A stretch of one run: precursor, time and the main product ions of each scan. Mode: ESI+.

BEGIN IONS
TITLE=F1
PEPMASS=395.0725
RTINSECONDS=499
201.0436 100
395.0724 63
140.9860 11
232.9843 8
219.0558 5
293.0079 4
294.0086 4
98.9405 4
233.9845 3
377.0617 3
146.8772 3
158.9983 3
335.0582 3
335.0403 2
195.0323 2
200.0453 1
195.0520 1
201.0767 1
END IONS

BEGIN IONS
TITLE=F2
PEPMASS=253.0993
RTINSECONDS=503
195.0361 100
116.9684 83
59.0642 43
134.9788 6
152.9884 4
114.9518 3
88.9380 3
58.8872 1
END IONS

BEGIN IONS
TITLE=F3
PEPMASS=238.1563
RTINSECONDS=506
116.9685 100
196.0394 83
117.9724 40
195.0363 31
238.1583 29
196.1361 20
134.9771 13
196.1101 7
114.9568 6
154.0928 6
84.0934 5
89.9425 4
84.0822 4
88.9399 3
154.0593 1
END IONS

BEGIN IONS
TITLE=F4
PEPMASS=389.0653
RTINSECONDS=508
195.0365 100
116.9687 32
371.0545 17
134.9787 4
389.0650 4
152.9893 2
329.0091 1
END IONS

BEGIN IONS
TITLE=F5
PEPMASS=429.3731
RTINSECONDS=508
429.3684 100
165.0912 27
116.9701 16
195.0341 10
371.0545 8
163.1108 7
235.0656 6
149.0971 6
191.1077 5
193.0173 4
177.0904 3
179.1119 3
205.1237 3
233.1533 3
271.2057 3
235.0984 2
329.0062 2
191.1248 2
END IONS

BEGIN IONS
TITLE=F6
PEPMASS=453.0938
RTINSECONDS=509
259.0656 100
453.0963 35
217.0164 33
259.0872 5
END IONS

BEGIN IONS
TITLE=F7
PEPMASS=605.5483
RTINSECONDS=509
605.5479 100
264.2687 56
265.2717 42
587.6021 18
282.2779 9
575.5995 6
283.2831 6
603.6287 6
252.2701 5
267.2662 4
217.0187 2
574.6005 2
247.2379 2
341.3567 2
587.6280 1
340.3526 1
279.1132 1
265.9453 1
END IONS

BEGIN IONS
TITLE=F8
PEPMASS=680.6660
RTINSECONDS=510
680.6677 100
670.6072 24
407.3162 17
59.0646 14
383.3105 14
383.3277 10
663.4557 9
575.5021 8
495.2699 5
604.6064 5
670.6412 3
662.6285 2
663.4777 2
263.2309 2
END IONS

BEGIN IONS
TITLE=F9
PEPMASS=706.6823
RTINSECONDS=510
706.6830 100
59.0639 12
689.5844 4
370.3533 3
407.3152 3
369.3513 2
648.6182 2
630.6286 2
688.5605 2
630.6105 2
601.5234 1
454.2295 1
647.5420 1
END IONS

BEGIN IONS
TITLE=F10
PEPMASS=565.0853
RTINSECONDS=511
371.0540 100
195.0355 28
329.0075 14
565.0809 9
310.9976 5
268.9507 3
353.0454 3
116.9684 2
295.0034 1
END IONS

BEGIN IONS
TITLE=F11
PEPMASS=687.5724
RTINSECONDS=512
687.5696 100
369.3521 56
319.2254 12
669.5555 4
147.1170 3
301.2159 2
233.2284 2
669.5814 2
533.4417 2
287.2740 2
243.2082 2
161.1324 2
175.1492 2
159.1125 2
135.1167 2
557.5105 2
367.3300 2
217.1942 1
END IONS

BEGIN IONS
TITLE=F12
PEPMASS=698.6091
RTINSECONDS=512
698.6062 100
369.3512 76
663.5622 10
295.2249 9
277.2189 6
680.6303 5
680.5991 4
135.1186 4
161.1302 3
175.1448 3
189.1612 2
147.1199 2
207.2107 2
580.5479 2
133.0997 2
149.1277 1
367.3524 1
680.6874 1
END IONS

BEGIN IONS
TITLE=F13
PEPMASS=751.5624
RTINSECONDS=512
751.5643 100
383.2147 12
369.3553 5
370.3530 5
282.2893 1
END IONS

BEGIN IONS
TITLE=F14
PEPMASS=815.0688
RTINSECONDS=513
603.0269 100
621.0398 89
797.0581 67
427.0113 53
815.0695 42
652.6619 19
324.9080 7
634.6500 6
445.0147 6
340.9016 4
264.2679 4
601.1213 3
232.9842 2
500.9207 2
184.0719 2
518.9421 2
458.8779 1
560.9822 1
END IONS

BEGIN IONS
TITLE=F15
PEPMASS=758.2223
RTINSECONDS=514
758.2222 100
281.0509 16
503.1069 14
429.0885 9
341.0182 8
355.0703 6
415.0370 5
221.0851 3
147.0650 2
207.0322 1
326.9676 1
295.1033 1
299.0645 1
741.1875 1
266.9980 1
369.1229 1
475.0021 1
755.8204 1
END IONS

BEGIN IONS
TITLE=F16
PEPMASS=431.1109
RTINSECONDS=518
237.0827 100
195.0353 73
116.9684 18
431.1124 7
134.9787 3
152.9868 2
END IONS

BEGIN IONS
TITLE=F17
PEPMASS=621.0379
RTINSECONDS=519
427.0138 100
621.0405 89
603.0284 50
324.9060 19
232.9845 18
324.9217 5
445.0229 5
146.8739 5
602.6249 5
603.0582 4
195.0354 4
265.2617 4
366.9476 3
340.8973 3
116.9688 2
148.8903 2
217.0143 2
195.0473 2
END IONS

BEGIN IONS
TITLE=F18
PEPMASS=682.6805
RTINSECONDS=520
682.6733 100
59.0627 19
535.4133 16
622.4314 13
383.3203 10
664.6681 9
411.3455 7
59.0706 6
310.1077 6
619.6192 4
59.0768 4
437.4012 4
409.3324 3
END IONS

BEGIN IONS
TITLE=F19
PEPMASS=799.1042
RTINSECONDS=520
411.0472 100
217.0174 55
605.0753 34
587.0546 20
799.1049 19
781.0854 9
393.0373 3
585.1979 1
END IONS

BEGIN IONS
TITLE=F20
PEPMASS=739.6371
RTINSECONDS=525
739.6293 100
59.0632 7
704.5764 2
686.5815 2
END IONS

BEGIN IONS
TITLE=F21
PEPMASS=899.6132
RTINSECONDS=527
195.0365 100
899.6028 83
602.5193 62
600.5029 39
601.5143 33
882.7657 22
599.5044 17
864.7405 13
116.9688 8
705.6522 7
839.7098 5
896.9399 4
705.5920 4
603.5458 4
601.4347 4
597.4930 4
184.0708 3
430.3739 3
END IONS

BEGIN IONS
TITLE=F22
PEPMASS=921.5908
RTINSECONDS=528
727.5632 100
921.5919 71
727.4810 30
665.5157 7
861.5554 3
903.7322 2
726.5201 2
217.0174 2
725.5434 2
600.5388 2
515.2374 2
864.5350 1
195.0342 1
184.0736 1
END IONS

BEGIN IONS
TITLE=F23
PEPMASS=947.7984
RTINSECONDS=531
947.7928 100
503.3705 8
887.5743 3
59.0639 2
865.7148 1
862.6076 1
485.3628 1
755.5802 1
755.6035 1
753.5768 1
502.3923 1
END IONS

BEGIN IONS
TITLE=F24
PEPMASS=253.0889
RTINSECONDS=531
195.0359 100
116.9686 79
59.0642 44
253.0891 9
134.9787 6
152.9881 4
114.9526 3
88.9387 3
END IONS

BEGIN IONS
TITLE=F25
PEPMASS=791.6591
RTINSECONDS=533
791.6573 100
606.5541 10
507.3992 4
59.0626 4
535.4379 4
184.0725 4
731.5865 3
731.6071 2
461.2844 2
185.0757 2
494.4219 2
535.4610 2
602.5341 2
579.5303 1
789.1135 1
492.4219 1
209.0084 1
605.5575 1
END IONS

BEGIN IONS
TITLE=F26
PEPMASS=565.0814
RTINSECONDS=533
371.0546 100
195.0362 27
329.0088 14
565.0811 8
310.9963 6
268.9505 4
116.9690 3
353.0454 2
295.0026 1
237.0847 1
END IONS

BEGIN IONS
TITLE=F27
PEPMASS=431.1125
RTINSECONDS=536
237.0826 100
195.0357 75
116.9684 20
431.1128 7
134.9785 3
152.9885 2
END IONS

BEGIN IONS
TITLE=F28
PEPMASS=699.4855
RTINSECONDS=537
699.4948 100
601.5173 36
579.5353 16
429.2329 4
END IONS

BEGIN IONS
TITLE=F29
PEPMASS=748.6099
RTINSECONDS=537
748.6139 100
432.3600 18
369.3515 17
492.3746 5
461.2863 3
688.6151 3
672.6349 3
432.3444 3
184.0710 2
184.0828 2
672.6161 2
640.5609 2
450.3751 1
END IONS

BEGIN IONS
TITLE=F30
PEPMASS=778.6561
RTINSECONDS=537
743.6276 100
778.6613 94
473.3279 33
221.0464 27
725.6146 20
489.3267 13
761.6302 10
710.3760 10
461.2865 7
491.3472 6
701.5721 4
731.6014 3
710.4050 3
431.2806 3
650.5389 3
725.6387 3
237.0435 2
59.0631 2
END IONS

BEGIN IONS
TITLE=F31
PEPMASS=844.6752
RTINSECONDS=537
195.0356 100
844.6774 91
547.4727 15
659.5994 8
599.5060 8
116.9690 7
184.0716 4
827.7079 2
632.6490 2
264.2691 2
545.4578 1
632.6282 1
601.5051 1
END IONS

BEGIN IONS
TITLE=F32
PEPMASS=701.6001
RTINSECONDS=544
686.6384 100
701.5970 70
641.4987 48
369.3518 45
641.4816 30
333.2019 19
151.0756 8
371.3221 7
167.0703 7
642.4982 7
603.5192 6
585.4209 5
311.2976 2
END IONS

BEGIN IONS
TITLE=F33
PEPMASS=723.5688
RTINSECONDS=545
607.3974 100
426.3588 77
663.4471 74
355.1852 51
663.4705 35
576.5004 16
551.3151 16
59.0646 14
343.2233 13
325.2054 6
END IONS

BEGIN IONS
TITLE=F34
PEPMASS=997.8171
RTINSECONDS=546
997.8183 100
429.3766 16
445.3640 11
935.7233 5
939.7377 4
59.0633 2
933.7862 2
430.3893 1
602.5285 1
979.7412 1
937.5747 1
934.5579 1
END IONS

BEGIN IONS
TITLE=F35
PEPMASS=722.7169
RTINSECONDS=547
722.7119 100
59.0639 11
646.6483 6
581.5438 3
705.4979 3
425.3683 3
575.5029 2
369.3521 2
452.2233 1
423.3557 1
664.6563 1
579.5342 1
264.2686 1
607.5610 1
549.4952 1
449.3646 1
720.3791 1
720.4170 1
END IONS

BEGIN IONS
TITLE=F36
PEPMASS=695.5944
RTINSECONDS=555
695.5944 100
580.5392 54
327.2500 18
309.2395 8
369.3549 3
579.5464 1
635.5259 1
253.2596 1
END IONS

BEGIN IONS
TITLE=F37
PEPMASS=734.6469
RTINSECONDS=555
734.6433 100
369.3521 27
184.0725 20
367.3387 15
699.6432 9
413.3767 8
366.2160 7
671.5753 3
671.6009 3
365.2068 3
303.2267 2
219.2141 2
124.9994 1
END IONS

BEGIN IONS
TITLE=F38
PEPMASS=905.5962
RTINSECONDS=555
711.5677 100
905.6017 48
217.0181 7
623.4996 5
601.5169 2
625.5234 2
605.5472 2
606.5508 2
709.3141 2
649.5223 2
343.2262 1
902.9024 1
END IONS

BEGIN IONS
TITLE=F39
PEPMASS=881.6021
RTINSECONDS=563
881.5965 100
195.0353 71
599.5071 11
597.4963 7
821.5910 5
116.9673 5
761.5041 5
625.5168 4
603.5371 4
773.5488 4
687.5566 4
863.7334 4
791.5625 3
577.5162 3
821.5178 3
END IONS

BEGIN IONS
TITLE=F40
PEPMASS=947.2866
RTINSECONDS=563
947.2871 100
577.5243 15
753.1988 10
579.5316 9
59.0650 9
843.0391 8
END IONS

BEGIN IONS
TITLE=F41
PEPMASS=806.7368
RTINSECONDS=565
806.7396 100
264.2688 18
502.4995 14
184.0737 4
771.6522 2
746.6385 2
547.4702 2
788.6625 2
743.4670 1
721.4754 1
280.2633 1
520.5062 1
788.6044 1
550.4940 1
747.4918 1
476.3293 1
507.4484 1
789.6545 1
END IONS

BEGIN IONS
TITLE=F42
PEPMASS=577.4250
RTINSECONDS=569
577.4308 100
197.0817 29
264.2644 9
495.3526 8
521.4024 6
559.4342 5
545.3936 5
57.0727 3
145.1027 3
311.1666 2
121.1006 2
END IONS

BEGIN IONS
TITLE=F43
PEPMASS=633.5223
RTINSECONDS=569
633.5251 100
577.4504 13
255.1013 9
601.3506 4
197.0962 4
195.0361 4
219.1690 3
197.0804 3
353.2016 2
177.1012 1
END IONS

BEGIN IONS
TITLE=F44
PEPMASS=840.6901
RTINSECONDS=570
840.7006 100
763.5076 16
817.6105 15
545.4601 12
655.5733 11
543.4398 10
823.6768 9
780.5278 9
775.5380 8
519.4395 7
793.5647 6
762.5031 5
597.4843 4
792.5452 4
599.4981 4
782.5825 3
781.6199 3
184.0722 3
END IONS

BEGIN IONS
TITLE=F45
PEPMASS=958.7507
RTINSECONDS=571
958.7595 100
647.5028 34
637.4801 9
941.7192 7
623.5126 3
361.2761 3
605.5473 2
601.5088 2
923.7433 1
217.1931 1
905.7310 1
955.7896 1
931.7715 1
287.2373 1
645.4366 1
923.7100 1
195.0395 1
59.0621 1
END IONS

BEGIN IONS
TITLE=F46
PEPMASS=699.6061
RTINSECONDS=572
699.6057 100
601.5172 42
579.5336 35
397.3839 23
303.2397 4
681.5760 4
120.9686 3
175.1456 3
135.1163 3
253.2630 2
395.3705 2
697.5577 2
243.2155 2
601.4706 1
580.1516 1
161.1327 1
447.2447 1
149.1329 1
END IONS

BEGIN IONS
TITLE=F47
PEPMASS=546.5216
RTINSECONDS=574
546.5231 100
264.2689 33
487.2824 26
428.3704 24
262.2491 20
428.3541 11
502.2427 10
528.5161 5
262.2606 4
150.1503 1
END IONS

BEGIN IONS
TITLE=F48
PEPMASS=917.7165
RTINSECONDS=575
917.7184 100
618.5183 10
617.5142 7
620.5333 6
604.5384 5
900.7711 4
602.5209 3
603.5388 3
899.7582 3
623.5016 3
827.6549 2
619.5295 2
616.5005 2
601.5236 2
575.3762 1
597.4919 1
822.4709 1
857.7034 1
END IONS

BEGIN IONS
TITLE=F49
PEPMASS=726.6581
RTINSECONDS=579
726.6537 100
453.3936 82
551.5121 33
537.5176 26
509.4611 15
439.3740 14
691.6689 12
467.4062 9
691.6392 7
565.5331 7
453.4220 6
551.4919 4
339.2936 3
579.5335 2
END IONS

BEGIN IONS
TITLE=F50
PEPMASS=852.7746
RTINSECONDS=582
834.7717 100
852.7827 95
579.5258 28
530.5313 25
264.2684 21
578.5248 17
817.6638 11
801.6318 9
551.5007 8
531.4403 8
552.5057 7
835.6779 5
834.6072 5
553.5168 5
577.5182 4
585.4867 4
792.5464 4
184.0741 4
END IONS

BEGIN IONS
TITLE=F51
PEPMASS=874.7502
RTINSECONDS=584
601.5167 100
575.5021 100
577.5173 89
857.7551 17
570.5205 14
603.5291 9
576.5036 6
600.5029 4
871.9959 3
689.6399 3
263.2349 3
END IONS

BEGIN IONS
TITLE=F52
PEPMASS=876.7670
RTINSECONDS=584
577.5184 100
603.5318 69
575.5048 16
579.5291 15
602.5273 10
578.5240 9
576.5048 7
859.7753 6
601.5150 4
571.5216 4
800.6279 4
858.7103 3
576.5246 3
265.2514 2
786.6451 2
816.6771 2
572.5300 2
605.5405 2
END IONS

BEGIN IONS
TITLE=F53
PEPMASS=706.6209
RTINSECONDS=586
706.6138 100
369.3495 87
385.3450 36
367.3358 32
629.5375 15
689.5699 12
367.3506 11
255.2115 10
321.2408 8
671.5853 8
165.0920 7
305.2624 7
259.2442 6
147.1169 5
303.2546 5
184.0757 4
647.5303 4
149.1309 4
END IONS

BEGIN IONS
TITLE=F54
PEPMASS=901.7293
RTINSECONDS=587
901.7222 100
602.5191 21
604.5388 14
601.5157 13
603.5345 8
575.5100 8
884.7756 7
841.7061 4
602.5585 2
621.4918 2
898.9076 2
635.4140 2
599.4919 2
599.5198 1
597.4799 1
600.4993 1
855.7314 1
617.5167 1
END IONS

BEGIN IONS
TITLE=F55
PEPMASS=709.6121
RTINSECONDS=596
709.6108 100
427.3525 44
445.3600 22
165.0908 10
203.1065 8
191.1104 6
691.6636 5
515.3108 4
429.3778 4
409.3489 4
231.1396 4
679.6279 3
265.2442 3
189.0905 3
349.2122 2
83.0871 2
245.1574 2
231.1506 2
END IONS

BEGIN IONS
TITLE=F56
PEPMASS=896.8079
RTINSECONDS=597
599.5010 100
879.7380 50
574.4904 48
575.4950 47
573.4857 22
625.5095 14
623.5016 9
624.5079 9
577.5107 8
597.4843 8
598.4910 8
576.5075 8
601.5140 7
337.2731 5
287.2365 4
861.7258 4
288.2429 3
600.5103 3
END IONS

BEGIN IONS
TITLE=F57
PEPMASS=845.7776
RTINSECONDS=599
548.4764 100
600.5079 64
547.4727 60
828.7158 48
599.5015 29
572.4745 25
576.5074 23
550.4903 17
571.4739 13
575.5031 12
602.5204 11
546.4597 9
549.4876 9
574.4907 8
810.7049 6
545.4557 5
573.4901 4
601.5160 4
END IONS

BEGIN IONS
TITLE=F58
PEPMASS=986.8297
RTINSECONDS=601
901.7300 100
926.7245 38
59.0633 7
928.7541 6
898.8376 6
968.7623 5
928.7419 5
969.6648 3
603.5389 3
880.7674 2
624.4972 2
369.3422 2
622.4838 2
599.5050 2
904.7469 2
END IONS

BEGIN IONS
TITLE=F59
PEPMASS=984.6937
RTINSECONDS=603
984.6993 100
902.7319 53
926.7324 42
899.7084 24
901.7259 6
966.7903 3
966.8673 2
899.8840 2
790.6202 1
622.4968 1
195.0330 1
637.5122 1
924.5248 1
639.5226 1
621.4884 1
601.5188 1
981.5331 1
921.6383 1
END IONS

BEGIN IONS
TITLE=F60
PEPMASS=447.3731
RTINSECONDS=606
447.3756 100
253.0914 13
431.0775 13
429.3679 10
207.0365 8
167.0699 8
343.0188 8
419.4151 8
389.0624 8
195.0344 7
147.0634 5
151.0739 5
116.9683 5
141.0822 5
195.0492 4
57.0748 4
341.0156 4
140.0768 3
END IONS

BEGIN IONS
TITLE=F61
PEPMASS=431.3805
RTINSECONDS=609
237.0829 100
195.0357 73
116.9686 24
431.3818 22
134.9785 4
165.0912 3
166.0941 2
152.9884 1
END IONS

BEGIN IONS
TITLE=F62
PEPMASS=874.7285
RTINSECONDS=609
577.5133 100
575.5016 81
601.5133 77
576.5081 69
857.7480 39
600.5075 31
603.5275 26
574.4912 17
602.5240 17
856.7213 11
599.5063 8
573.4888 8
446.3640 4
872.0031 3
263.2365 3
839.7453 3
579.5307 2
872.0422 2
END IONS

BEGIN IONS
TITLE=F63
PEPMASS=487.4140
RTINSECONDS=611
427.3561 100
487.4128 86
165.0889 57
203.1066 45
445.3663 42
427.0039 39
445.3887 25
195.0330 12
175.0741 12
151.0780 11
188.0898 8
157.1056 7
429.3776 6
275.2989 5
231.1514 4
165.1093 4
81.0696 3
END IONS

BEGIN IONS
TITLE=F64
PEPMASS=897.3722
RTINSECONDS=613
575.5023 100
623.5027 29
599.5029 19
879.7441 17
576.5052 14
287.2375 7
313.2747 7
880.7469 6
624.5051 6
269.2254 5
337.2733 5
203.1793 4
577.5192 4
549.4871 3
600.5086 2
861.7418 2
893.9740 2
551.5090 2
END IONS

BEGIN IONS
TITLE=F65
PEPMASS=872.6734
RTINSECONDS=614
575.5035 100
599.5034 86
855.7438 56
577.5172 16
573.4878 13
263.2372 8
837.7324 6
601.5173 5
870.0026 5
313.2741 4
576.5242 4
337.2739 3
573.6824 3
261.2214 3
245.2264 3
239.2371 2
597.6064 2
319.2634 2
END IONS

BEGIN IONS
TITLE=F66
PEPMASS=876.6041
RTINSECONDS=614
575.5028 100
599.5045 91
577.5165 35
855.7491 17
601.5114 17
602.5148 14
578.5157 14
603.5349 12
573.4866 12
576.5056 11
263.2368 11
600.5030 9
313.2732 8
859.7607 7
858.7490 7
579.5241 7
337.2735 6
239.2353 6
END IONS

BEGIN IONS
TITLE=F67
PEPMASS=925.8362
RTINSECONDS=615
577.5096 100
578.5124 68
576.5055 61
908.7727 58
628.5327 31
627.5274 26
652.5304 25
651.5264 24
603.5254 21
626.5203 19
575.5034 17
604.5281 17
602.5209 16
650.5222 11
625.5132 10
600.5074 9
601.5182 6
890.7570 6
END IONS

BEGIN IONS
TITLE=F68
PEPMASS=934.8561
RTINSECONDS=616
916.8487 100
630.6177 78
613.5198 66
927.7379 24
612.6063 21
264.2690 18
647.5045 15
917.7603 15
589.5167 11
327.2891 11
262.2532 9
203.1783 6
269.2266 5
287.2368 5
637.5141 3
282.2783 2
361.2711 2
671.4991 2
END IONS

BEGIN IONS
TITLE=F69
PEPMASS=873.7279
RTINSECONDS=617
600.5069 100
576.5063 82
578.5223 79
856.7471 50
577.5186 48
599.5026 47
575.5029 42
574.4910 38
573.4866 21
552.5060 11
838.7341 10
261.2204 8
551.5012 7
313.2735 7
871.0037 6
602.5212 5
243.2100 5
339.2893 4
END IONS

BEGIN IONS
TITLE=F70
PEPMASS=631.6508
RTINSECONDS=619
264.2682 100
265.2711 70
613.6104 44
262.2520 37
263.2563 25
282.2790 14
283.2813 13
601.6099 11
252.2657 9
253.2716 6
280.2638 4
629.6170 4
281.2690 4
250.2538 3
251.2532 3
629.6419 3
265.2453 2
END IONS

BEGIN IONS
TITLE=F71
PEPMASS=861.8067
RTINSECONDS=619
564.5067 100
602.5214 80
562.4891 72
563.5015 58
561.4865 49
601.5175 38
588.5056 34
576.5060 29
844.7468 26
604.5356 20
587.5021 15
575.5035 15
560.4738 11
574.4898 9
590.5243 9
566.5240 9
603.5320 7
573.4894 7
END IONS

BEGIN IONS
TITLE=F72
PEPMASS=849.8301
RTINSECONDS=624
576.5078 100
575.5042 55
552.5074 53
551.5040 33
550.4911 5
604.5383 4
578.5217 3
548.4758 3
549.4880 3
263.2368 3
847.0801 2
832.7483 2
239.2364 2
547.4734 2
313.2735 2
577.5169 1
603.5398 1
264.2404 1
END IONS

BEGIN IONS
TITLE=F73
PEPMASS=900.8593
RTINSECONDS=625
601.5195 100
603.5339 69
883.7759 27
599.5040 7
627.5319 4
339.2899 4
897.9413 4
865.7649 4
265.2530 4
263.2369 4
575.5031 3
599.6150 3
602.5574 2
578.5226 2
579.5256 2
245.2265 1
577.5186 1
337.2729 1
END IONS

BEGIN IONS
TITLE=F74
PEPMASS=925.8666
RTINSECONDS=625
604.5387 100
603.5352 59
908.7787 45
624.5073 30
628.5381 27
578.5225 21
626.5226 18
623.5028 15
627.5347 14
577.5188 12
287.2369 11
625.5198 8
652.5366 8
341.3053 7
203.1794 7
269.2263 7
922.8657 6
337.2746 5
END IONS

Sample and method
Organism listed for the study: Homo sapiens/Rattus norvegicus
Sample: method: QTOF positive mode
Study: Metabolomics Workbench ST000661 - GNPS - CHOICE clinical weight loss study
